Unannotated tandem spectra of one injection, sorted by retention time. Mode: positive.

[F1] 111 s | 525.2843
> 20 % at m/z 110.071,120.078,136.072,170.057,185.132,195.115,227.066,244.165,245.085,249.098,251.120,264.132,298.097,315.157,341.215,342.217,352.671,523.241.

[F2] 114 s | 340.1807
5–20 % at m/z 130.051,147.076,176.083,180.077,186.088,221.104,227.106,248.114,260.113,287.124,306.130.
> 20 % at m/z 110.072,155.093,249.099,266.125,288.109,305.137,323.147.

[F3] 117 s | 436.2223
5–20 % at m/z 84.081,120.079,129.103,138.052,152.030,156.077,165.101,169.059,262.158,266.113,290.144,309.163,392.200,420.182.
> 20 % at m/z 211.104,308.157,391.195,419.189.

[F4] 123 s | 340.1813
5–20 % at m/z 130.051,147.077,180.078,186.088,221.104,227.103,244.130,248.112,260.115,287.127,306.131.
> 20 % at m/z 110.072,155.093,249.098,266.125,288.109,305.136,323.147.

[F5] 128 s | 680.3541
5–20 % at m/z 185.092,249.099,267.128,299.170,305.134,332.144,333.148,334.149,409.236.
> 20 % at m/z 110.072,155.093,244.129,266.125,323.146,408.234,436.229,437.230,680.353.

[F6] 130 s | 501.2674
5–20 % at m/z 86.097,185.128,195.077,217.083,226.119,229.117,300.156.
> 20 % at m/z 129.102,133.061,157.135,199.109,203.102,227.103,241.080,244.094,283.092,317.144,344.182.

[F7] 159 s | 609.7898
≤ 5 % at m/z 129.103,147.114,185.093,226.156,245.169,310.140.
5–20 % at m/z 167.082,169.134,195.076,196.062,213.087,216.143,217.135,259.075,277.085,488.286.
> 20 % at m/z 215.140,244.166.

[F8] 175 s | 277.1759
5–20 % at m/z 103.056,115.089,126.058,184.157,194.144,197.131,244.133.
> 20 % at m/z 84.047,86.099,98.062,120.083,130.053,137.074,147.079,169.137,183.153,211.148,227.105.

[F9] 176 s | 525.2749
≤ 5 % at m/z 86.099,169.136.
5–20 % at m/z 110.074,115.089,120.084,129.104,130.052,183.152,198.126,211.147,213.128,217.123,226.123,227.108,245.137,314.175.
> 20 % at m/z 147.080,244.133.

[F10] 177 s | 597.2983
≤ 5 % at m/z 84.046,223.075.
5–20 % at m/z 101.073,132.105,181.100,183.154,209.096,213.092,217.123,227.104,230.162,241.086,244.132,258.113,314.174,339.210,369.145.
> 20 % at m/z 229.159.

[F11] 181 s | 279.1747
5–20 % at m/z 84.083,87.102,93.071,101.112,103.056,121.086,129.105,130.067,136.078,137.074,139.091,141.105,166.089,170.064,183.154.
> 20 % at m/z 86.099,110.073,120.083.

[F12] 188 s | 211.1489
5–20 % at m/z 86.099,115.097,122.088,125.074,127.089,139.135,153.070,155.081,155.157,165.142,194.122,209.135.
> 20 % at m/z 98.063,114.094,138.131,154.078,183.154,211.149.

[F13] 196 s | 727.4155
≤ 5 % at m/z 231.176,370.225,496.288,497.246,516.304.
5–20 % at m/z 155.086,186.129,214.124,256.136,285.134,300.163,369.222,398.220,727.415.
> 20 % at m/z 284.132,397.218,514.300,515.302.

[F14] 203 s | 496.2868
5–20 % at m/z 115.089,120.083,155.085,169.064,169.137,184.155,197.132,211.148,215.144,229.159,238.125,267.122,328.231,352.212.
> 20 % at m/z 183.081,183.154,266.119,351.210.

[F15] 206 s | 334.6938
5–20 % at m/z 96.085,139.092,141.106,143.123,183.118,202.131,239.146.
> 20 % at m/z 86.100,120.085,125.075,156.107,167.087,184.113,195.083,201.129,212.109,229.161,309.152.

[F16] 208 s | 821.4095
≤ 5 % at m/z 195.119,230.121,244.137,410.214,617.291.
5–20 % at m/z 226.125,267.124,295.121,323.179,328.176,341.191,392.176,428.225,430.242,529.304,821.408.
> 20 % at m/z 527.297,528.301.

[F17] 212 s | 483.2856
≤ 5 % at m/z 155.082,169.133,184.152.
5–20 % at m/z 86.097,126.055,167.118,195.113,216.142,230.111,294.180,308.195,312.192,391.233,409.243,426.268.
> 20 % at m/z 183.149,211.144,215.139.

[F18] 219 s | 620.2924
≤ 5 % at m/z 183.155,215.146,229.161.
5–20 % at m/z 116.074,120.085,167.087,185.098,218.143,246.139,263.146,340.141,358.152,361.204.
> 20 % at m/z 217.141,233.103,245.136,261.098,360.202.

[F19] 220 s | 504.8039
5–20 % at m/z 110.076,136.080,169.139,183.154,198.131,215.145,227.122,229.160,231.123,243.143,438.282.
> 20 % at m/z 197.134,213.095,226.126,230.120,325.195,339.213,468.259.

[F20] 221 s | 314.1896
≤ 5 % at m/z 165.081,169.084,209.138,219.149.
5–20 % at m/z 91.057,103.058,110.074,121.090,127.090,130.070,155.088,218.145,229.165,246.141,302.159.
> 20 % at m/z 120.086,217.142,245.138.

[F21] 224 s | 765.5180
5–20 % at m/z 169.141,185.173,197.137,211.153,213.169,215.148,229.164,244.175,245.142,310.225,326.259,344.198,345.198,423.312,522.386,747.364.
> 20 % at m/z 244.140,440.267.

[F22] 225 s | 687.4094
5–20 % at m/z 116.076,245.137,250.112,363.199,573.345.
> 20 % at m/z 183.157,211.153,217.142,221.112,229.164,249.109,326.221,344.195,362.197,459.254,544.345,572.342,687.411.

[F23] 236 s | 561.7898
5–20 % at m/z 110.074,120.081,137.082,183.151,215.143,218.139,226.122,229.158,230.117,245.131,263.142,264.142,361.198,430.723,527.300.
> 20 % at m/z 136.078,217.136,235.147.

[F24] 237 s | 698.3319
5–20 % at m/z 171.077,212.105,215.141,217.131,226.119,245.130,263.151,284.129,331.166,462.235.
> 20 % at m/z 183.151,189.089,197.130,211.148,217.085,229.157,244.132,428.217.

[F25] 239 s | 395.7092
5–20 % at m/z 156.078,251.146.
> 20 % at m/z 110.072,116.071,120.081,127.086,136.075,155.081,183.149,217.133,223.154,229.155,233.130,239.115,245.128,261.123,279.146,352.197.

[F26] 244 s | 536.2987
≤ 5 % at m/z 110.071,120.079,126.054,136.074,155.079,167.115,183.146,211.141,213.121,215.137,217.132,308.157.
5–20 % at m/z 183.110,195.110,230.155,327.205.
> 20 % at m/z 229.152,326.202.

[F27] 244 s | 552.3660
≤ 5 % at m/z 136.074,147.076,245.125,306.212,322.171,326.203.
5–20 % at m/z 86.096,184.151,212.143,230.110,230.154,244.126,324.224,342.232,552.366.
> 20 % at m/z 183.147,211.141,229.151.

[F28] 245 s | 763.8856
≤ 5 % at m/z 136.074,155.079,211.140,246.127.
5–20 % at m/z 183.147,217.131,227.100,229.152,230.111,235.141,245.127,263.135,326.201,337.219,365.212,656.313.
> 20 % at m/z 147.074,244.126.

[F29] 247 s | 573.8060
5–20 % at m/z 120.080,172.151,217.131,229.152,245.125,342.177,425.205,426.712,427.215,455.260,475.741,480.254,508.236.
> 20 % at m/z 171.148,199.142,426.212,474.739,475.240.

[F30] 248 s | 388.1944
> 20 % at m/z 110.070,120.079,129.102,171.148,177.101,217.129,282.069,283.053,297.139,298.145,300.093,311.133,318.110,320.141,346.673,361.657,368.667,386.170.

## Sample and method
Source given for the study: environmental samples
Instrument: maXis
Preparation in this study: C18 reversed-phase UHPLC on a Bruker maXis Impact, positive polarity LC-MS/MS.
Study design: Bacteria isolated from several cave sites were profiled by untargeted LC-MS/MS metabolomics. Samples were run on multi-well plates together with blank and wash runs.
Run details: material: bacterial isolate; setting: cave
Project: Cave Bacteria Metabolic Profiling
Keywords: Cave Bacteria
